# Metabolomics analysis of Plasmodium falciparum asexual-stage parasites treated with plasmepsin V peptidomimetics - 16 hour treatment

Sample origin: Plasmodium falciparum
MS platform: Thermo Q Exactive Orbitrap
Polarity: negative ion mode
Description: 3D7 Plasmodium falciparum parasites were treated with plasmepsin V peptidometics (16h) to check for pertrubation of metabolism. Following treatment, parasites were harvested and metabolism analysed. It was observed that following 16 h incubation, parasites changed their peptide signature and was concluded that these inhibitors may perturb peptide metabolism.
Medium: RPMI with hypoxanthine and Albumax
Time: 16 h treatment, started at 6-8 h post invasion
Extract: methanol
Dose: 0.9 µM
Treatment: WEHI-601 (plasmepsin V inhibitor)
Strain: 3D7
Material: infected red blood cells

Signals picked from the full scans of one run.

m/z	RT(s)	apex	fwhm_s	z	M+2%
330.803	956	1.2e5	28	-	-
646.640	956	1.0e5	6	-	-
820.532	956	8.6e4	5	-	-
512.710	956	8.5e4	13	-	-
684.598	956	8.4e4	6	-	-
141.974	956	8.3e4	6	-	-
746.597	956	8.1e4	6	-	-
586.638	956	7.6e4	9	-	-
720.574	956	6.9e4	5	-	-
504.691	956	5.6e4	5	-	-
446.723	957	2.1e5	31	-	-
134.047	957	2.1e5	8	-	-
236.880	957	1.6e5	21	-	-
502.692	957	1.2e5	8	-	-
155.066	957	6.7e4	13	-	-
116.943	957	6.2e4	14	-	-
364.781	958	2.4e5	21	-	-
374.793	958	2.2e5	33	-	-
334.838	958	8.8e4	24	-	-
782.573	958	7.3e4	8	-	-
858.501	958	7.3e4	7	-	-
276.834	958	5.6e4	6	-	-
482.703	959	2.5e5	19	-	-
96.965	959	2.5e5	15	-	-
508.725	959	1.8e5	32	-	-
410.771	959	1.1e5	19	-	-
830.481	959	1.1e5	18	-	-
261.138	959	9.7e4	6	-	-
484.702	959	8.6e4	19	-	-
448.725	959	8.1e4	24	-	-
639.606	959	7.9e4	5	-	-
932.433	959	6.3e4	4	-	-
208.903	959	5.6e4	17	-	-
317.058	960	3.0e5	13	-	-
96.963	960	1.5e5	12	-	-
366.779	960	9.9e4	12	-	-
538.669	960	9.5e4	21	-	-
658.589	960	9.4e4	18	-	-
551.666	960	9.1e4	15	-	-
96.979	960	9.1e4	13	-	-
532.687	960	8.0e4	18	-	-
132.030	960	7.6e4	11	-	-
96.957	960	7.4e4	10	-	-
736.591	960	7.0e4	7	-	-
506.744	960	5.9e4	13	-	-
254.846	961	3.4e5	13	-	-
178.915	961	2.7e5	15	-	-
656.592	961	1.8e5	20	-	-
544.702	961	1.4e5	18	-	-
388.781	961	1.2e5	12	-	-
174.947	961	1.1e5	14	-	-
892.494	961	9.2e4	13	-	-
930.447	961	8.9e4	19	-	-
272.855	961	8.4e4	12	-	-
464.724	961	7.5e4	8	-	-
717.613	961	7.0e4	10	-	-
928.459	961	6.8e4	13	-	-
604.744	961	6.8e4	9	-	-
735.592	961	6.3e4	6	-	-
795.614	961	6.3e4	6	-	-
216.928	961	6.1e4	9	-	-
494.734	961	5.7e4	12	-	-
234.899	962	3.4e5	12	-	-
136.924	962	2.5e5	15	-	-
152.927	962	2.3e5	16	-	-
154.934	962	1.4e5	14	-	-
332.878	962	1.2e5	10	-	-
158.025	962	1.1e5	12	-	-
174.918	962	1.0e5	19	-	-
526.832	962	1.0e5	8	-	-
814.594	962	9.7e4	11	-	-
662.767	962	9.2e4	8	-	-
355.014	962	8.9e4	13	-	-
317.147	962	8.8e4	13	-	-
572.738	962	7.7e4	6	-	-
553.756	962	7.0e4	6	-	-
966.416	962	6.9e4	15	-	-
350.825	962	6.8e4	8	-	-
697.636	962	6.1e4	9	-	-
430.856	962	6.0e4	7	-	-
276.988	962	5.8e4	13	-	-
602.745	963	2.8e5	10	-	-
564.789	963	2.2e5	10	-	-
370.834	963	1.8e5	12	-	-
776.637	963	1.5e5	10	-	-
700.724	963	1.4e5	8	-	-
852.549	963	1.1e5	8	1	56
408.791	963	1.1e5	12	-	-
591.712	963	1.0e5	10	-	-
599.658	963	1.0e5	10	-	-
468.811	963	9.3e4	9	-	-
561.703	963	8.2e4	11	-	-
659.681	963	8.1e4	7	1	-
356.999	963	8.1e4	12	-	-
446.750	963	7.6e4	11	-	-
698.637	963	7.4e4	7	1	-
387.118	963	7.3e4	13	-	-
592.712	963	7.0e4	5	-	-
158.925	963	6.8e4	9	-	-
874.614	963	6.6e4	10	-	-
390.900	963	5.7e4	8	-	-
237.091	963	5.6e4	6	-	-
778.636	963	5.6e4	8	-	-
216.890	963	5.5e4	7	-	-
640.702	964	3.2e5	11	1	33
678.659	964	3.0e5	12	1	41
716.614	964	2.7e5	12	-	-
754.571	964	2.6e5	12	1	54
618.637	964	2.3e5	17	-	-
738.680	964	1.9e5	6	-	-
98.974	964	1.5e5	14	-	-
523.746	964	1.2e5	9	1	-
96.977	964	1.1e5	14	-	-
96.959	964	1.1e5	8	-	-
474.752	964	1.1e5	27	1	-
463.725	964	9.1e4	13	-	-
213.908	964	8.9e4	17	-	-
311.169	964	8.8e4	30	-	-
610.692	964	8.6e4	9	1	-
562.702	964	7.8e4	10	-	-
890.502	964	7.4e4	14	-	-
96.982	964	7.4e4	8	-	-
784.575	964	6.8e4	11	-	-
649.644	964	6.8e4	10	1	-
836.658	964	6.5e4	5	-	-
531.691	964	6.5e4	10	-	-
737.591	964	6.4e4	7	-	-
157.942	964	6.2e4	13	-	-
1066.390	964	6.2e4	6	-	-
727.648	964	6.1e4	9	-	-
312.869	964	5.7e4	7	-	-
513.712	964	5.7e4	11	-	-
792.527	965	1.5e5	15	-	-
718.613	965	1.3e5	13	-	-
549.306	965	1.2e5	12	-	-
290.803	965	8.9e4	15	-	-
219.062	965	8.1e4	12	-	-
668.623	965	7.3e4	10	-	-
493.735	965	6.7e4	12	-	-
688.595	965	6.2e4	6	-	-
667.625	966	7.6e4	8	-	-
638.609	966	7.2e4	15	-	-
910.478	966	6.2e4	10	-	-
333.060	966	1.9e5	13	-	-
968.411	966	7.6e4	17	-	-
619.635	966	6.1e4	13	-	-
629.668	966	5.8e4	10	-	-
687.603	966	5.6e4	11	-	-
794.519	967	9.5e4	17	-	-
600.656	967	6.3e4	13	-	-
822.524	968	6.6e4	26	-	-
550.664	969	1.1e5	28	-	-
261.138	969	9.0e4	9	-	-
832.479	969	7.0e4	21	-	-
155.066	969	6.6e4	12	-	-
134.047	970	2.7e5	11	-	-
620.617	970	1.5e5	17	1	64
103.004	970	9.2e4	17	-	-
856.507	970	7.1e4	31	-	-
858.498	970	6.9e4	10	-	-
160.963	970	6.8e4	19	-	-
582.658	971	1.3e5	19	-	-
116.968	971	9.4e4	18	-	-
483.009	971	7.9e4	14	-	-
141.974	971	5.5e4	30	-	-
101.024	972	2.0e5	16	-	-
182.970	973	7.3e4	14	-	-
820.532	973	6.9e4	24	-	-
679.505	974	7.2e4	68	-	-
996.410	974	5.7e4	10	-	-
584.637	975	1.4e5	38	-	-
720.574	975	5.8e4	16	-	-
289.033	978	3.2e5	18	-	-
684.599	978	8.4e4	24	-	-
232.130	978	6.8e4	12	-	-
160.935	978	6.0e4	29	-	-
260.125	979	7.9e4	14	-	-
116.974	979	7.2e4	12	-	-
400.817	979	7.1e4	41	-	-
116.943	979	6.8e4	10	-	-
748.583	980	8.6e4	37	-	-
646.640	980	7.4e4	30	-	-
160.960	980	5.6e4	8	-	-
612.659	980	5.5e4	7	-	-
782.572	980	5.5e4	20	-	-
466.716	981	9.1e4	39	-	-
239.017	982	9.5e4	14	-	-
574.700	982	7.3e4	10	-	-
610.664	983	1.1e5	37	-	-
648.621	983	8.8e4	37	-	-
746.597	983	7.8e4	27	-	-
586.636	983	6.8e4	38	-	-
560.686	983	5.5e4	13	-	-
436.774	984	3.3e5	43	-	-
510.703	984	1.7e5	38	-	-
572.707	984	1.2e5	45	-	-
672.664	984	9.7e4	39	-	-
784.555	984	8.7e4	29	-	-
116.951	984	7.2e4	24	-	-
319.044	985	1.8e5	26	-	-
269.088	985	1.2e5	17	-	-
116.945	985	7.7e4	8	-	-
160.926	985	5.5e4	8	-	-
374.773	987	2.1e5	41	-	-
636.688	987	9.3e4	36	-	-
712.616	987	7.0e4	33	-	-
750.573	987	5.7e4	35	-	-
116.970	987	5.6e4	7	-	-
438.772	988	1.2e5	43	-	-
548.660	988	1.1e5	44	-	-
710.621	988	9.2e4	37	-	-
498.774	988	6.6e4	38	-	-
133.022	989	1.3e5	15	-	-
133.028	989	8.7e4	16	-	-
132.997	989	8.6e4	13	-	-
376.771	990	9.6e4	33	-	-
612.653	990	7.0e4	20	-	-
638.686	990	5.4e4	24	-	-
133.004	991	1.4e5	13	-	-
133.006	991	1.1e5	12	-	-
430.738	991	9.2e4	35	-	-
512.688	991	7.0e4	42	-	-
574.687	991	6.8e4	24	-	-
170.970	992	1.4e5	11	-	-
674.651	992	8.7e4	31	-	-
538.728	993	7.7e4	38	-	-
203.067	994	7.9e4	14	-	-
133.025	995	1.6e5	14	-	-
536.729	995	1.4e5	38	-	-
868.297	995	7.7e4	22	1	-
133.034	995	6.1e4	12	-	-
474.726	997	1.0e5	22	-	-
282.021	999	1.3e5	17	2	-
261.029	1000	1.9e5	16	-	-
603.004	1000	1.6e5	15	1	7
289.116	1000	9.4e4	13	-	-
90.971	1001	2.3e5	37	-	-
202.120	1001	1.1e5	18	-	-
94.981	1002	3.3e5	391	-	-
474.721	1004	9.2e4	14	-	-
476.724	1004	5.4e4	32	-	-
453.335	1006	1.3e5	76	-	-
276.854	1009	7.2e4	50	-	-
394.774	1009	6.4e4	53	-	-
392.774	1009	6.2e4	39	-	-
90.971	1012	2.4e5	17	-	-
189.052	1012	1.2e5	15	-	-
742.070	1014	2.6e5	17	1	9
349.055	1014	7.5e4	23	-	-
161.046	1018	1.0e5	21	-	-
275.089	1018	5.6e4	13	-	-
279.013	1019	1.1e5	16	-	-
296.979	1019	5.7e4	17	-	-
352.946	1020	8.2e4	16	-	-
354.925	1020	6.5e4	16	-	-
357.000	1021	7.4e4	13	-	-
394.956	1021	6.6e4	16	-	-
272.980	1021	5.6e4	15	-	-
235.013	1021	5.5e4	14	-	-
425.081	1022	3.4e5	13	1	9
359.120	1022	1.6e5	11	1	-
176.936	1022	1.0e5	37	-	-
316.969	1022	8.9e4	15	-	-
220.887	1024	2.0e5	74	-	-
314.990	1024	7.0e4	17	-	-
90.971	1026	2.6e5	9	-	-
328.795	1029	8.1e4	31	-	-
290.839	1030	1.5e5	40	-	-
354.820	1030	6.4e4	51	-	-
292.841	1030	5.5e4	57	-	-
254.862	1031	2.6e5	56	-	-
326.816	1031	6.5e4	28	-	-
256.863	1032	1.2e5	47	-	-
135.030	1033	5.7e4	29	-	-
212.992	1035	2.3e5	14	1	8
288.084	1035	1.1e5	23	-	-
310.971	1035	8.4e4	12	-	-
268.960	1035	6.3e4	12	-	-
169.986	1036	8.5e4	13	-	-
348.926	1036	7.6e4	14	-	-
350.903	1036	5.7e4	12	-	-
230.994	1037	6.8e4	11	-	-
1030.350	1038	9.1e4	17	-	-
241.012	1040	3.3e5	14	-	-
376.023	1041	9.3e4	13	-	-
627.373	1042	1.5e5	9	1	5
152.987	1042	1.1e5	16	-	-
713.476	1042	6.5e4	47	-	-
741.503	1043	6.1e4	102	-	-
725.011	1044	1.1e5	17	1	36
747.078	1045	2.9e5	16	-	-
822.986	1045	8.5e4	19	-	-
883.010	1045	5.5e4	16	-	-
687.055	1046	3.1e5	14	1	28
698.091	1046	7.2e4	10	2	-
749.079	1046	6.4e4	14	1	-
617.357	1046	6.2e4	22	-	-
633.128	1047	2.1e5	15	-	-
785.032	1047	1.7e5	17	1	25
671.081	1047	1.4e5	16	-	-
769.060	1047	7.5e4	16	1	11
709.032	1047	6.2e4	18	1	-
845.055	1047	6.0e4	15	-	-
709.125	1048	2.9e5	15	1	15
748.080	1048	8.3e4	14	-	-
668.074	1048	7.5e4	11	2	-
669.068	1048	5.7e4	14	1	-
717.069	1048	5.4e4	12	2	-
731.104	1049	6.3e4	15	-	-
634.130	1050	5.9e4	17	1	-
807.011	1052	6.0e4	18	1	-
222.942	1055	7.6e4	17	-	-
236.024	1057	1.2e5	14	-	-
317.147	1057	8.4e4	18	-	-
203.104	1058	9.7e4	14	-	-
174.918	1059	1.1e5	81	-	-
208.894	1062	3.0e5	73	-	-
270.850	1064	1.1e5	39	-	-
194.947	1065	2.1e5	75	-	-
96.960	1065	5.6e4	8	-	-
236.874	1067	5.7e4	47	-	-
505.989	1069	2.5e5	82	-	-
247.057	1071	1.8e5	14	-	-
261.073	1071	7.3e4	24	-	-
310.842	1071	7.1e4	37	-	-
330.823	1071	6.2e4	43	-	-
238.889	1073	1.7e5	56	-	-
274.866	1073	1.3e5	44	-	-
308.842	1074	9.1e4	49	-	-
543.937	1074	5.9e4	57	-	-
204.914	1079	5.5e4	48	-	-
292.868	1082	8.8e4	41	-	-
216.929	1083	1.0e5	48	-	-
192.920	1084	2.6e5	49	-	-
272.865	1084	1.5e5	53	-	-
254.876	1084	8.8e4	45	-	-
226.896	1085	1.9e5	50	-	-
258.892	1086	5.9e4	44	-	-
288.852	1086	5.8e4	39	-	-
222.915	1087	8.9e4	48	-	-
88.988	1089	5.8e4	12	-	-
174.947	1092	8.0e4	75	-	-
166.975	1095	2.5e5	14	1	-
541.324	1106	8.5e4	24	1	-
275.018	1109	9.4e4	23	-	-
149.009	1114	3.1e5	43	-	-
223.987	1114	9.4e4	11	-	-
98.956	1114	7.2e4	8	-	-
392.009	1115	1.8e5	14	1	-
775.468	1115	1.5e5	22	1	-
376.044	1115	1.2e5	14	1	-
604.070	1116	1.9e5	15	1	-
388.935	1116	7.2e4	13	-	-
511.962	1116	7.0e4	15	1	-
609.934	1116	5.7e4	13	-	-
489.980	1117	1.6e5	14	1	12
474.012	1117	1.1e5	14	1	-
527.927	1117	5.6e4	13	-	-
176.527	1118	1.5e5	13	2	-
200.987	1118	9.1e4	37	-	-
587.950	1118	8.8e4	12	-	-
452.029	1119	1.8e5	13	1	11
129.019	1119	7.2e4	17	-	-
210.973	1119	5.8e4	35	-	-
88.988	1120	3.4e5	31	-	-
134.916	1120	1.7e5	36	-	-
174.938	1120	1.5e5	17	-	-
174.909	1120	6.5e4	47	-	-
196.924	1121	2.5e5	12	-	-
138.971	1121	1.8e5	21	-	-
323.128	1121	1.2e5	16	1	-
98.956	1121	1.2e5	14	-	-
352.831	1121	5.5e4	17	-	-
173.009	1122	2.3e5	15	-	-
118.942	1123	2.4e5	39	-	-
314.877	1123	6.2e4	10	-	-
466.772	1123	6.0e4	13	-	-
368.798	1123	5.7e4	10	-	-
450.800	1123	5.6e4	13	-	-
270.829	1123	5.6e4	19	-	-
232.874	1124	2.6e5	18	-	-
330.843	1124	1.8e5	11	-	-
208.884	1124	1.2e5	49	-	-
254.856	1124	1.1e5	17	-	-
288.832	1124	7.4e4	17	-	-
428.822	1125	6.1e4	13	-	-
158.935	1126	5.6e4	42	-	-
216.919	1127	1.2e5	50	-	-
192.910	1128	2.2e5	50	-	-
226.886	1129	2.0e5	36	-	-
292.856	1129	8.1e4	26	-	-
422.088	1144	1.4e5	15	1	8
191.020	1148	2.3e5	22	1	-
304.079	1148	7.5e4	13	1	-
88.988	1155	9.3e4	14	-	-
254.876	1157	5.5e4	96	-	-
96.960	1158	2.6e5	55	-	-
192.920	1161	2.6e5	146	-	-
172.958	1177	6.4e4	108	-	-
274.867	1180	5.5e4	81	-	-
